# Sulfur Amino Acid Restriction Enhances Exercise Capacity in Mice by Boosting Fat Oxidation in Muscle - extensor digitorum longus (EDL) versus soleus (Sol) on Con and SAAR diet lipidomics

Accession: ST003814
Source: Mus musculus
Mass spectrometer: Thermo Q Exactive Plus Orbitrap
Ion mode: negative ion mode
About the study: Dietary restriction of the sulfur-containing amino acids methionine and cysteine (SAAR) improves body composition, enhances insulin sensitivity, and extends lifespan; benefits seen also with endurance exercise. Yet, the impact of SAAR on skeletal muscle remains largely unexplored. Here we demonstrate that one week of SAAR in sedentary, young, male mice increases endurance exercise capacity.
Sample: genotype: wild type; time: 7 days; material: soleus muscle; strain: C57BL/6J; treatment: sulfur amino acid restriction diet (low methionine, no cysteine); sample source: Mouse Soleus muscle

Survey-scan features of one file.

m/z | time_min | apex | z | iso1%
355.204 | 8.35 | 4.3e5 | - | -
557.321 | 8.35 | 3.9e5 | - | -
457.366 | 8.35 | 3.7e5 | 1 | 34
764.545 | 8.35 | 2.2e5 | - | -
530.302 | 8.38 | 1.2e6 | 1 | 27
423.348 | 8.38 | 5.4e5 | - | -
554.761 | 8.38 | 3.8e5 | - | -
569.223 | 8.38 | 3.8e5 | - | -
792.576 | 8.38 | 3.3e5 | 1 | 46
794.591 | 8.38 | 2.6e5 | 1 | 59
523.400 | 8.38 | 2.6e5 | 1 | 42
612.306 | 8.38 | 1.7e5 | - | -
698.426 | 8.38 | 1.6e5 | - | -
269.249 | 8.38 | 1.4e5 | - | -
277.166 | 8.40 | 1.2e6 | 1 | 15
223.028 | 8.40 | 7.1e5 | - | -
251.129 | 8.40 | 5.4e5 | - | -
553.935 | 8.40 | 4.2e5 | - | -
343.168 | 8.40 | 3.3e5 | - | -
541.411 | 8.40 | 3.2e5 | 1 | 33
718.353 | 8.40 | 3.1e5 | - | -
536.300 | 8.40 | 2.8e5 | 1 | 35
810.587 | 8.40 | 2.4e5 | - | -
339.054 | 8.40 | 1.8e5 | - | -
597.438 | 8.40 | 1.6e5 | - | -
299.223 | 8.42 | 1.1e6 | 1 | 18
413.328 | 8.42 | 5.2e5 | 1 | 34
323.259 | 8.42 | 3.1e5 | - | -
553.411 | 8.42 | 2.3e5 | - | -
239.060 | 8.42 | 1.9e5 | - | -
390.269 | 8.42 | 1.8e5 | - | -
620.357 | 8.42 | 1.6e5 | - | -
338.213 | 8.42 | 1.4e5 | - | -
411.348 | 8.45 | 7.9e5 | 1 | 29
427.343 | 8.45 | 7.7e5 | 1 | 25
453.359 | 8.45 | 7.2e5 | 1 | 32
511.401 | 8.45 | 3.9e5 | 1 | 36
357.208 | 8.45 | 3.6e5 | 1 | 28
664.384 | 8.45 | 3.2e5 | - | -
411.179 | 8.45 | 2.3e5 | - | -
297.410 | 8.45 | 2.1e5 | - | -
351.173 | 8.45 | 1.7e5 | - | -
419.281 | 8.45 | 1.5e5 | - | -
341.306 | 8.47 | 1.2e6 | 1 | 24
341.212 | 8.47 | 5.3e5 | 1 | 25
690.399 | 8.47 | 2.8e5 | 1 | 37
413.364 | 8.47 | 2.1e5 | - | -
510.380 | 8.47 | 1.9e5 | - | -
680.379 | 8.47 | 1.7e5 | - | -
329.212 | 8.49 | 6.1e5 | 1 | 24
441.359 | 8.49 | 5.0e5 | 1 | 28
307.264 | 8.49 | 4.1e5 | - | -
421.333 | 8.49 | 3.2e5 | 1 | 35
664.420 | 8.49 | 2.5e5 | - | -
285.186 | 8.49 | 2.0e5 | - | -
682.395 | 8.49 | 1.9e5 | - | -
339.493 | 8.49 | 1.7e5 | - | -
200.174 | 8.49 | 1.7e5 | - | -
534.281 | 8.49 | 1.7e5 | - | -
345.244 | 8.52 | 4.4e5 | 1 | 23
428.337 | 8.52 | 2.7e5 | 1 | 35
493.390 | 8.52 | 2.7e5 | - | -
407.208 | 8.52 | 1.6e5 | - | -
666.399 | 8.52 | 1.6e5 | - | -
357.301 | 8.52 | 1.5e5 | - | -
421.294 | 8.54 | 5.4e5 | 1 | 25
375.267 | 8.54 | 3.0e5 | - | -
750.408 | 8.54 | 2.8e5 | - | -
793.439 | 8.54 | 2.2e5 | 1 | 57
598.373 | 8.54 | 2.2e5 | - | -
269.155 | 8.54 | 1.9e5 | - | -
687.412 | 8.56 | 7.3e5 | 1 | 42
723.389 | 8.56 | 4.3e5 | 1 | 37
662.366 | 8.56 | 4.0e5 | 1 | 39
506.325 | 8.56 | 3.9e5 | 1 | 37
556.318 | 8.56 | 2.5e5 | - | -
525.416 | 8.59 | 3.0e5 | 1 | 39
678.981 | 8.59 | 1.9e5 | - | -
562.316 | 8.59 | 1.9e5 | - | -
704.415 | 8.59 | 1.8e5 | - | -
578.311 | 8.59 | 1.6e5 | - | -
351.291 | 8.61 | 4.5e5 | 1 | 31
391.285 | 8.61 | 2.8e5 | 1 | 26
291.197 | 8.61 | 2.7e5 | - | -
669.401 | 8.61 | 2.3e5 | 1 | 37
460.284 | 8.61 | 2.1e5 | 1 | 45
425.364 | 8.61 | 1.6e5 | - | -
608.358 | 8.61 | 1.4e5 | - | -
297.407 | 8.63 | 2.4e5 | - | -
264.161 | 8.63 | 1.9e5 | - | -
289.181 | 8.63 | 1.4e5 | - | -
403.249 | 8.63 | 1.3e5 | - | -
341.270 | 8.66 | 6.1e5 | - | -
395.244 | 8.66 | 5.5e5 | 1 | 22
235.170 | 8.66 | 2.2e5 | - | -
445.310 | 8.66 | 1.8e5 | - | -
303.233 | 8.66 | 1.6e5 | - | -
472.328 | 8.66 | 1.4e5 | - | -
355.322 | 8.68 | 6.8e5 | 1 | 24
205.160 | 8.68 | 6.1e5 | - | -
734.413 | 8.68 | 2.1e5 | - | -
520.305 | 8.68 | 1.5e5 | - | -
478.294 | 8.70 | 8.0e5 | 1 | 27
223.170 | 8.70 | 6.0e5 | 1 | 15
333.244 | 8.70 | 5.8e5 | 1 | 25
671.417 | 8.70 | 4.0e5 | 1 | 40
960.546 | 8.70 | 2.8e5 | 1 | 49
707.395 | 8.70 | 2.4e5 | - | -
344.232 | 8.70 | 1.4e5 | - | -
538.352 | 8.73 | 7.2e5 | 1 | 32
540.368 | 8.73 | 4.7e5 | - | -
506.289 | 8.73 | 1.3e5 | - | -
497.385 | 8.75 | 1.0e6 | 1 | 31
568.363 | 8.75 | 8.4e5 | 1 | 29
365.233 | 8.75 | 7.9e5 | 1 | 22
355.228 | 8.75 | 4.7e5 | 1 | 26
585.218 | 8.75 | 2.8e5 | 1 | 42
333.221 | 8.75 | 2.3e5 | - | -
435.311 | 8.75 | 1.7e5 | - | -
678.400 | 8.75 | 1.5e5 | - | -
916.482 | 8.75 | 1.5e5 | - | -
473.341 | 8.75 | 1.3e5 | - | -
380.223 | 8.77 | 7.2e5 | 1 | 33
353.174 | 8.77 | 5.7e5 | 1 | 19
934.492 | 8.77 | 1.8e5 | 1 | 54
639.464 | 8.77 | 1.5e5 | - | -
295.189 | 8.77 | 1.4e5 | - | -
944.551 | 8.77 | 1.4e5 | 1 | 62
528.309 | 8.77 | 1.4e5 | - | -
486.380 | 8.80 | 1.2e6 | 1 | 28
467.374 | 8.80 | 1.1e6 | 1 | 34
220.147 | 8.80 | 4.6e5 | - | -
301.217 | 8.80 | 3.5e5 | - | -
950.489 | 8.80 | 2.7e5 | 1 | 49
413.210 | 8.80 | 2.5e5 | - | -
231.176 | 8.80 | 2.5e5 | - | -
426.359 | 8.80 | 2.5e5 | - | -
301.181 | 8.80 | 2.3e5 | - | -
724.405 | 8.80 | 2.1e5 | - | -
442.390 | 8.80 | 1.4e5 | - | -
247.171 | 8.82 | 5.2e5 | 1 | 18
351.216 | 8.82 | 4.6e5 | - | -
200.174 | 8.82 | 3.2e5 | - | -
281.174 | 8.82 | 2.7e5 | - | -
401.231 | 8.82 | 2.4e5 | - | -
297.078 | 8.82 | 2.0e5 | - | -
530.370 | 8.82 | 1.9e5 | - | -
225.223 | 8.82 | 1.9e5 | - | -
568.384 | 8.82 | 1.6e5 | - | -
275.165 | 8.82 | 1.5e5 | - | -
459.237 | 8.82 | 1.5e5 | - | -
237.186 | 8.84 | 8.1e5 | 1 | 15
423.348 | 8.84 | 5.6e5 | 1 | 27
427.307 | 8.84 | 4.0e5 | 1 | 22
918.498 | 8.84 | 2.7e5 | 1 | 54
567.427 | 8.84 | 2.5e5 | 1 | 48
902.503 | 8.84 | 2.4e5 | - | -
803.460 | 8.84 | 2.4e5 | 1 | 63
654.363 | 8.84 | 1.3e5 | - | -
386.092 | 8.87 | 9.7e5 | 1 | 21
439.380 | 8.87 | 8.9e5 | 1 | 30
355.286 | 8.87 | 5.4e5 | 1 | 22
606.378 | 8.87 | 1.7e5 | - | -
219.846 | 8.87 | 1.5e5 | - | -
636.353 | 8.87 | 1.5e5 | - | -
369.338 | 8.87 | 1.4e5 | - | -
349.242 | 8.89 | 3.5e5 | 1 | 21
722.426 | 8.89 | 1.9e5 | 1 | 36
900.488 | 8.89 | 1.8e5 | - | -
581.443 | 8.89 | 1.5e5 | - | -
502.375 | 8.89 | 1.4e5 | - | -
540.243 | 8.91 | 1.1e6 | 1 | 36
567.262 | 8.91 | 4.2e5 | 1 | 36
371.223 | 8.91 | 1.3e5 | - | -
355.205 | 8.96 | 4.9e5 | 1 | 23
388.156 | 8.96 | 3.2e5 | - | -
309.280 | 8.98 | 6.5e5 | 1 | 21
512.395 | 8.98 | 3.4e5 | 1 | 30
327.291 | 8.98 | 3.4e5 | - | -
622.374 | 8.98 | 2.9e5 | 1 | 41
754.453 | 8.98 | 1.8e5 | 1 | 42
289.218 | 9.01 | 4.9e5 | 1 | 21
287.202 | 9.01 | 1.4e5 | - | -
671.417 | 9.03 | 5.8e5 | 1 | 36
313.181 | 9.03 | 4.5e5 | 1 | 22
748.393 | 9.03 | 2.6e5 | 1 | 48
707.395 | 9.03 | 1.7e5 | - | -
343.286 | 9.03 | 1.5e5 | - | -
620.358 | 9.03 | 1.4e5 | - | -
685.396 | 9.06 | 1.2e6 | 1 | 43
666.400 | 9.06 | 7.0e5 | 1 | 31
347.154 | 9.06 | 5.3e5 | 1 | 19
295.171 | 9.06 | 3.9e5 | - | -
223.029 | 9.06 | 3.8e5 | - | -
721.374 | 9.06 | 3.7e5 | 1 | 41
485.312 | 9.06 | 2.6e5 | 1 | 26
698.427 | 9.06 | 2.1e5 | 1 | 39
684.410 | 9.06 | 1.7e5 | - | -
353.232 | 9.06 | 1.6e5 | - | -
884.493 | 9.06 | 1.5e5 | 1 | 55
